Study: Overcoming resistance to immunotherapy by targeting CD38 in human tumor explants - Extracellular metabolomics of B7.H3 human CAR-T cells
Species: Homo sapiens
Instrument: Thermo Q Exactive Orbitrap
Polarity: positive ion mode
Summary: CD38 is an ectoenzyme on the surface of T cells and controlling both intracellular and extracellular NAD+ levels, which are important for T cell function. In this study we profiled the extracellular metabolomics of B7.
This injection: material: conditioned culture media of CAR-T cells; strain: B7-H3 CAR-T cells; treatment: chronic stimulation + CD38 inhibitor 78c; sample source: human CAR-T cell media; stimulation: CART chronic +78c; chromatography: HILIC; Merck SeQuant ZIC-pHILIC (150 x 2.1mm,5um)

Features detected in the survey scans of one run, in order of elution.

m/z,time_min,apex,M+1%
195.088,5.81,3.4e5,-
100.076,5.81,3.4e5,-
162.113,5.81,3.3e5,-
168.069,5.81,3.3e5,-
214.119,5.81,3.2e5,-
183.077,5.81,3.2e5,-
425.138,5.83,1.3e6,-
194.085,5.83,1.1e6,-
291.640,5.83,5.4e5,-
237.196,5.83,4.4e5,-
126.055,5.83,4.1e5,-
142.086,5.83,3.9e5,-
355.063,5.83,3.5e5,-
112.051,5.85,1.6e6,-
128.954,5.85,5.9e5,-
527.226,5.85,4.1e5,-
146.980,5.85,3.5e5,-
193.155,5.87,2.1e6,-
118.081,5.87,1.5e6,-
106.086,5.87,1.4e6,-
129.105,5.87,4.0e5,-
337.102,5.87,3.5e5,-
127.050,5.87,3.5e5,-
149.071,5.87,3.4e5,-
134.108,5.89,3.0e6,-
86.099,5.89,1.8e6,-
350.182,5.89,1.8e6,16
265.118,5.89,6.5e5,-
132.061,5.91,2.6e6,-
86.075,5.91,8.8e5,-
177.058,5.91,3.7e5,-
304.150,5.92,2.4e6,17
132.094,5.92,1.5e6,-
132.119,5.92,1.3e6,-
132.092,5.92,1.1e6,-
80.050,5.92,1.0e6,-
86.106,5.92,4.5e5,-
115.123,5.92,3.3e5,-
86.099,5.94,2.0e6,-
132.112,5.94,1.4e6,-
118.121,5.94,1.4e6,-
195.038,5.94,1.1e6,-
86.100,5.94,1.0e6,-
115.075,5.94,1.0e6,-
118.094,5.94,9.6e5,-
416.261,5.94,5.0e5,-
86.092,5.94,4.5e5,-
176.066,5.96,1.5e6,-
132.064,5.96,6.7e5,-
132.143,5.98,2.6e6,-
132.119,5.98,1.2e6,-
118.079,5.98,1.1e6,-
138.116,5.98,1.0e6,-
223.165,5.98,8.1e5,-
118.100,5.98,7.3e5,-
326.192,5.98,4.3e5,-
118.120,6.00,1.7e6,-
288.192,6.00,7.5e5,-
119.083,6.02,2.7e6,-
118.092,6.02,2.6e6,-
118.102,6.02,7.0e5,-
132.109,6.04,3.0e6,-
132.113,6.04,9.1e5,-
132.116,6.04,5.5e5,-
258.108,6.04,4.4e5,-
235.159,6.04,4.2e5,-
132.144,6.06,1.1e6,-
176.139,6.06,7.9e5,-
82.065,6.06,7.7e5,-
233.113,6.06,5.9e5,-
86.118,6.06,3.5e5,-
257.147,6.08,1.3e6,-
217.082,6.08,1.1e6,-
225.087,6.12,1.5e6,-
185.165,6.13,4.6e5,-
140.068,6.15,1.8e6,-
203.055,6.15,5.1e5,-
207.102,6.15,3.3e5,-
90.066,6.17,7.8e5,-
154.050,6.17,7.3e5,-
276.108,6.17,7.3e5,-
277.103,6.17,4.6e5,-
173.056,6.21,2.0e6,-
248.149,6.21,1.1e6,-
119.084,6.21,9.6e5,-
232.101,6.21,7.4e5,-
156.042,6.21,7.3e5,-
181.097,6.21,6.7e5,-
142.123,6.21,4.6e5,-
228.098,6.21,4.5e5,-
377.146,6.23,6.1e5,-
337.162,6.23,4.5e5,-
150.051,6.25,1.7e6,-
150.049,6.25,9.8e5,-
223.108,6.25,3.5e5,-
75.026,6.25,3.3e5,-
322.107,6.27,1.0e6,-
142.065,6.27,6.7e5,-
283.122,6.27,5.7e5,-
150.046,6.27,5.2e5,-
150.109,6.27,5.2e5,-
249.108,6.27,4.0e5,-
150.072,6.27,3.9e5,-
132.081,6.29,3.3e6,-
170.060,6.29,2.0e6,16
409.187,6.29,1.4e6,27
143.073,6.29,1.0e6,-
206.095,6.29,1.0e6,-
189.068,6.29,6.8e5,-
241.082,6.29,6.8e5,-
155.075,6.29,4.8e5,-
239.086,6.29,4.8e5,-
273.160,6.29,3.6e5,-
150.009,6.31,1.1e6,-
133.026,6.31,8.2e5,-
218.121,6.31,5.1e5,-
158.068,6.33,2.0e6,-
112.051,6.33,1.8e6,-
208.118,6.33,1.7e6,-
106.049,6.33,1.4e6,-
249.061,6.33,1.2e6,-
227.079,6.33,1.2e6,-
188.078,6.33,1.1e6,-
105.037,6.33,1.0e6,-
117.057,6.33,8.7e5,-
134.031,6.33,7.8e5,-
160.076,6.33,7.6e5,-
85.028,6.33,5.9e5,-
185.065,6.33,3.5e5,-
282.120,6.35,2.1e6,-
184.108,6.35,1.7e6,18
188.080,6.35,1.4e6,-
213.087,6.35,1.2e6,-
205.107,6.35,1.1e6,-
147.064,6.35,1.1e6,-
130.065,6.35,1.0e6,-
205.105,6.35,9.1e5,-
243.053,6.35,6.9e5,-
140.044,6.35,6.7e5,-
115.054,6.35,6.2e5,-
205.082,6.35,6.0e5,-
107.066,6.35,4.7e5,-
353.117,6.36,3.0e6,-
112.087,6.36,2.1e6,-
198.087,6.36,1.8e6,-
204.123,6.36,1.7e6,-
221.092,6.36,1.2e6,-
425.138,6.36,1.0e6,-
157.097,6.36,1.0e6,-
176.114,6.36,9.6e5,-
167.090,6.36,8.7e5,-
140.082,6.36,8.6e5,-
194.022,6.36,8.0e5,-
160.108,6.36,7.9e5,-
100.051,6.36,7.4e5,-
113.071,6.36,7.0e5,-
220.118,6.36,7.0e5,-
74.024,6.36,5.3e5,-
174.113,6.36,3.8e5,-
169.097,6.36,3.4e5,-
188.138,6.36,3.3e5,-
204.106,6.38,1.7e6,-
150.067,6.38,1.4e6,-
105.056,6.38,1.3e6,-
203.082,6.38,8.2e5,-
207.104,6.38,6.9e5,-
196.097,6.38,4.7e5,-
157.072,6.38,4.6e5,-
149.071,6.38,4.4e5,-
133.084,6.38,3.5e5,-
195.077,6.38,3.5e5,-
150.052,6.40,3.4e6,-
125.071,6.40,3.3e6,7
87.026,6.40,2.2e6,-
133.027,6.40,7.0e5,-
105.001,6.40,5.7e5,-
177.102,6.40,4.2e5,-
109.063,6.42,2.2e6,-
138.055,6.42,2.2e6,-
90.055,6.42,2.1e6,-
142.098,6.42,2.0e6,-
155.069,6.42,1.9e6,-
151.055,6.42,1.3e6,-
388.190,6.42,5.7e5,-
133.038,6.42,5.6e5,-
115.021,6.42,5.2e5,-
253.079,6.44,8.0e5,-
150.068,6.44,6.9e5,-
74.060,6.44,3.9e5,-
150.053,6.46,1.6e6,-
238.109,6.48,1.5e6,-
172.108,6.48,1.2e6,-
237.113,6.48,4.7e5,-
103.058,6.48,4.1e5,-
150.039,6.48,3.7e5,-
371.148,6.48,3.5e5,-
168.150,6.48,3.4e5,-
290.123,6.48,3.3e5,-
90.055,6.50,2.5e6,-
273.108,6.50,7.4e5,-
282.049,6.50,4.5e5,-
217.118,6.50,4.3e5,-
212.103,6.50,4.2e5,-
373.113,6.50,3.9e5,-
323.182,6.50,3.2e5,-
266.075,6.52,3.2e6,-
213.123,6.52,6.0e5,-
199.064,6.52,4.4e5,-
150.011,6.52,4.3e5,-
167.082,6.54,2.8e6,9
245.096,6.54,2.1e6,17
138.055,6.54,1.3e6,-
253.109,6.54,1.0e6,20
178.123,6.54,9.4e5,-
244.080,6.54,8.4e5,-
374.109,6.54,8.0e5,-
221.113,6.54,8.0e5,-
222.097,6.54,7.1e5,-
275.091,6.54,7.1e5,-
263.124,6.54,5.8e5,-
130.061,6.54,3.8e5,-
333.146,6.54,3.2e5,-
90.091,6.56,2.7e6,6
175.054,6.56,2.1e6,-
204.087,6.56,1.8e6,-
151.123,6.56,1.0e6,-
270.135,6.56,6.1e5,-
113.048,6.56,5.7e5,-
374.136,6.56,5.3e5,-
168.066,6.56,4.1e5,-
186.076,6.59,8.9e5,-
267.078,6.59,3.6e5,-
141.066,6.61,3.4e6,8
83.060,6.61,3.4e6,-
232.082,6.61,2.2e6,10
230.102,6.61,5.8e5,-
307.076,6.61,5.3e5,-
348.066,6.61,4.6e5,-
132.012,6.61,4.3e5,-
112.055,6.61,3.8e5,-
159.077,6.63,2.7e6,7
153.066,6.63,2.3e6,-
261.108,6.63,8.3e5,-
189.087,6.63,8.0e5,-
109.101,6.63,4.4e5,-
212.103,6.63,4.2e5,-
196.145,6.65,7.2e5,-
178.108,6.65,5.1e5,-
264.108,6.65,5.1e5,-
302.152,6.65,4.9e5,-
245.113,6.69,3.7e5,-
239.139,6.71,2.2e6,-
119.082,6.71,1.4e6,-
269.124,6.71,7.6e5,-
166.107,6.71,5.2e5,-
114.091,6.73,1.6e6,9
261.121,6.73,4.6e5,-
144.982,6.75,1.1e6,-
160.097,6.75,9.4e5,-
129.066,6.75,4.4e5,-
226.180,6.75,3.4e5,-
172.133,6.77,2.4e6,12
158.154,6.77,1.9e6,10
166.098,6.77,1.6e6,9
228.196,6.77,1.1e6,19
137.071,6.77,1.1e6,-
205.104,6.77,7.3e5,-
177.087,6.77,7.1e5,-
210.160,6.77,6.9e5,-
146.980,6.77,5.5e5,-
214.119,6.77,5.3e5,-
154.086,6.77,5.1e5,-
199.072,6.77,5.0e5,-
236.055,6.77,4.7e5,-
171.149,6.77,4.2e5,-
142.050,6.77,4.2e5,-
155.107,6.77,3.9e5,-
222.087,6.77,3.8e5,-
234.077,6.79,1.4e6,-
214.091,6.79,9.8e5,9
174.039,6.79,6.9e5,-
145.072,6.79,4.7e5,-
243.060,6.79,4.5e5,-
245.066,6.79,3.5e5,-
237.087,6.81,1.1e6,17
276.090,6.81,7.0e5,19
509.218,6.83,1.1e6,31
267.059,6.83,5.6e5,-
200.053,6.83,5.2e5,-
168.138,6.85,4.7e5,-
134.081,6.86,1.6e6,-
186.160,6.86,1.4e6,-
146.045,6.86,6.7e5,-
188.056,6.86,4.9e5,-
158.081,6.88,3.0e6,8
202.119,6.88,2.3e6,9
203.139,6.88,1.1e6,-
267.145,6.88,5.1e5,-
132.066,6.88,3.8e5,-
74.024,6.90,1.2e6,-
175.119,6.90,6.3e5,-
198.088,6.92,2.4e6,-
353.117,6.92,2.1e6,-
160.043,6.92,2.0e6,-
139.119,6.92,1.8e6,-
102.066,6.92,1.3e6,-
107.967,6.92,1.2e6,-
140.082,6.92,1.2e6,-
113.071,6.92,1.1e6,-
137.046,6.92,1.1e6,-
156.077,6.92,9.8e5,-
172.061,6.92,9.7e5,-
87.100,6.92,8.2e5,-
154.098,6.92,8.0e5,-
130.098,6.92,8.0e5,-
126.066,6.92,8.0e5,-
110.071,6.92,7.6e5,-
204.124,6.92,7.2e5,-
176.114,6.92,7.1e5,-
169.134,6.92,7.1e5,-
145.097,6.92,6.3e5,-
138.066,6.92,6.1e5,-
136.087,6.92,6.0e5,-
131.082,6.92,5.8e5,-
180.087,6.92,5.4e5,-
243.098,6.92,5.0e5,-
89.071,6.92,5.0e5,-
95.060,6.92,4.9e5,-
128.082,6.92,4.9e5,-
152.082,6.92,4.8e5,-
99.055,6.92,4.4e5,-
122.071,6.92,3.9e5,-
142.061,6.92,3.7e5,-
215.139,6.92,3.6e5,-
129.102,6.92,3.5e5,-
165.114,6.92,3.2e5,-
105.074,6.94,1.4e6,-
687.215,6.94,4.9e5,34
337.102,6.94,3.7e5,-
173.056,6.96,2.5e6,7
195.038,6.96,2.5e6,7
158.118,6.96,2.0e6,9
168.077,6.96,1.4e6,-
162.113,6.96,8.9e5,-
333.090,6.96,6.9e5,-
199.058,6.96,4.6e5,-
128.107,6.96,4.2e5,-
84.081,6.96,3.3e5,-
233.113,6.98,9.2e5,10
116.107,6.98,7.2e5,-
275.124,7.00,8.1e5,-
214.083,7.00,6.0e5,-
413.142,7.00,4.9e5,-
211.012,7.00,3.8e5,-
125.035,7.00,3.7e5,-
303.118,7.00,3.7e5,-
182.093,7.00,3.4e5,-
241.118,7.00,3.4e5,-
245.077,7.02,3.0e6,10
367.150,7.02,2.5e6,-
165.051,7.02,2.0e6,-
291.640,7.02,1.9e6,-
155.082,7.02,1.5e6,8
219.098,7.02,1.4e6,-
227.103,7.02,1.2e6,16
144.102,7.02,9.0e5,-
328.160,7.02,6.3e5,-
358.125,7.02,5.8e5,-
290.135,7.02,5.1e5,-
241.080,7.02,4.9e5,-
258.991,7.02,4.2e5,-
225.135,7.02,4.1e5,-
287.087,7.02,3.9e5,-
313.139,7.04,3.9e5,-
201.040,7.06,6.8e5,-
234.134,7.06,4.5e5,-
201.074,7.06,4.4e5,-
181.053,7.06,4.3e5,-
142.134,7.06,3.9e5,-
216.123,7.08,9.9e5,-
384.113,7.08,6.2e5,-
325.038,7.08,6.1e5,-
398.141,7.08,4.3e5,-
331.064,7.08,3.7e5,-
327.098,7.08,3.5e5,-
77.091,7.10,2.8e6,-
302.121,7.10,2.3e6,-
174.014,7.10,2.1e6,-
244.118,7.10,1.3e6,-
410.104,7.10,1.2e6,-
242.113,7.10,8.8e5,-
303.056,7.10,8.2e5,-
152.032,7.10,5.5e5,-
341.083,7.10,5.3e5,-
368.154,7.10,4.3e5,-
539.148,7.10,3.7e5,-
182.129,7.10,3.7e5,-
141.066,7.12,2.8e6,-
119.016,7.12,2.7e6,-
143.082,7.12,1.7e6,-
